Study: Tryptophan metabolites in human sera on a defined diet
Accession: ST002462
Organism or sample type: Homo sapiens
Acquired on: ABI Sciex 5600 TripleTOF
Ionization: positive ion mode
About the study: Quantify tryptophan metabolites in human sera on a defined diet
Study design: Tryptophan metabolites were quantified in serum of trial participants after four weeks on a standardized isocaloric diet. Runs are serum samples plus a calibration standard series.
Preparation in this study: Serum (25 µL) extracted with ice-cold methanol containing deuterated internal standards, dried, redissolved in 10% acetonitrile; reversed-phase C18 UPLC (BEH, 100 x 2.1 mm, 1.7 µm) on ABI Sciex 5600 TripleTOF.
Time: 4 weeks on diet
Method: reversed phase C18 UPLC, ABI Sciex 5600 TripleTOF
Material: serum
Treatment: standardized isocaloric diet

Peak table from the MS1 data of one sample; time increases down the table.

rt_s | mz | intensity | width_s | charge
203 | 203.112 | 1.4e2 | 16 | -
203 | 97.072 | 9.6e1 | 28 | -
205 | 149.037 | 4.1e2 | 80 | -
205 | 220.135 | 3.7e2 | 32 | -
205 | 279.126 | 2.9e2 | 32 | -
205 | 351.343 | 2.2e2 | 9 | -
205 | 138.067 | 2.2e2 | 14 | -
205 | 171.096 | 2.1e2 | 11 | -
205 | 135.056 | 1.4e2 | 23 | -
205 | 199.120 | 1.3e2 | 25 | -
205 | 235.196 | 1.2e2 | 44 | -
205 | 142.952 | 9.5e1 | 14 | -
205 | 133.041 | 9.2e1 | 14 | -
205 | 191.898 | 9.2e1 | 14 | -
205 | 236.198 | 8.2e1 | 12 | -
205 | 109.085 | 6.9e1 | 25 | -
205 | 144.996 | 6.2e1 | 30 | -
205 | 103.047 | 5.4e1 | 30 | -
207 | 210.946 | 6.2e2 | 23 | -
207 | 158.133 | 5.1e2 | 14 | -
207 | 170.098 | 4.9e2 | 9 | -
207 | 61.043 | 4.1e2 | 69 | -
207 | 169.114 | 3.6e2 | 9 | -
207 | 177.966 | 3.4e2 | 21 | -
207 | 142.100 | 2.9e2 | 14 | -
207 | 270.922 | 1.9e2 | 37 | -
207 | 161.986 | 1.2e2 | 25 | -
207 | 83.055 | 1.1e2 | 25 | -
207 | 232.930 | 9.7e1 | 9 | -
207 | 153.108 | 9.0e1 | 18 | -
207 | 268.995 | 8.2e1 | 23 | -
207 | 75.050 | 6.3e1 | 145 | -
207 | 227.165 | 6.2e1 | 30 | -
207 | 84.087 | 4.6e1 | 25 | -
207 | 99.088 | 3.7e1 | 23 | -
207 | 83.946 | 3.4e1 | 25 | -
212 | 163.092 | 5.9e1 | 25 | -
214 | 97.974 | 6.0e2 | 30 | -
214 | 358.244 | 5.4e2 | 7 | -
214 | 219.198 | 5.2e2 | 16 | -
214 | 341.137 | 5.2e2 | 14 | -
214 | 98.993 | 4.9e2 | 11 | -
214 | 465.498 | 4.6e2 | 34 | -
214 | 391.331 | 4.2e2 | 30 | -
214 | 126.974 | 4.0e2 | 23 | -
214 | 144.079 | 3.4e2 | 11 | -
214 | 84.965 | 3.3e2 | 14 | -
214 | 113.044 | 3.0e2 | 11 | -
214 | 109.040 | 3.0e2 | 21 | -
214 | 175.993 | 2.8e2 | 11 | -
214 | 84.051 | 2.6e2 | 18 | -
214 | 288.933 | 2.4e2 | 21 | -
214 | 108.091 | 1.5e2 | 21 | -
216 | 145.063 | 2.4e2 | 30 | -
216 | 189.095 | 2.0e2 | 18 | -
216 | 116.982 | 1.4e2 | 51 | -
216 | 219.127 | 1.0e2 | 30 | -
216 | 124.098 | 7.5e1 | 32 | -
216 | 150.042 | 6.9e1 | 34 | -
216 | 119.099 | 6.5e1 | 48 | -
216 | 102.063 | 5.3e1 | 30 | -
216 | 190.127 | 5.2e1 | 28 | -
219 | 121.040 | 2.6e2 | 14 | -
219 | 143.949 | 3.4e1 | 30 | -
221 | 241.278 | 3.0e2 | 46 | 1
221 | 72.086 | 2.8e2 | 16 | -
221 | 155.018 | 2.5e2 | 7 | -
221 | 146.094 | 2.2e2 | 16 | -
221 | 128.080 | 2.1e2 | 39 | -
221 | 156.116 | 2.1e2 | 16 | -
221 | 158.017 | 1.4e2 | 25 | -
221 | 177.072 | 1.3e2 | 16 | -
221 | 199.188 | 1.3e2 | 16 | -
221 | 383.338 | 1.2e2 | 23 | -
221 | 197.148 | 1.1e2 | 11 | -
221 | 104.017 | 1.0e2 | 37 | -
221 | 135.128 | 9.1e1 | 30 | -
221 | 85.001 | 6.8e1 | 16 | -
223 | 150.072 | 1.4e2 | 11 | -
223 | 79.007 | 4.0e1 | 25 | -
226 | 132.113 | 5.1e2 | 9 | -
226 | 239.173 | 4.8e2 | 9 | -
226 | 258.915 | 1.6e2 | 30 | -
226 | 367.347 | 1.6e2 | 11 | -
226 | 218.129 | 1.6e2 | 30 | -
226 | 355.148 | 1.6e2 | 37 | -
226 | 174.130 | 1.4e2 | 11 | -
226 | 234.008 | 1.3e2 | 53 | -
226 | 138.991 | 1.3e2 | 44 | -
226 | 133.041 | 1.0e2 | 18 | -
226 | 170.098 | 1.0e2 | 16 | -
226 | 107.059 | 9.4e1 | 14 | -
226 | 169.107 | 9.3e1 | 23 | -
226 | 210.135 | 8.8e1 | 16 | -
226 | 172.113 | 7.9e1 | 48 | -
226 | 160.091 | 7.3e1 | 16 | -
226 | 214.167 | 7.3e1 | 25 | -
226 | 221.209 | 6.1e1 | 21 | -
226 | 168.117 | 6.1e1 | 16 | -
226 | 181.951 | 5.9e1 | 18 | -
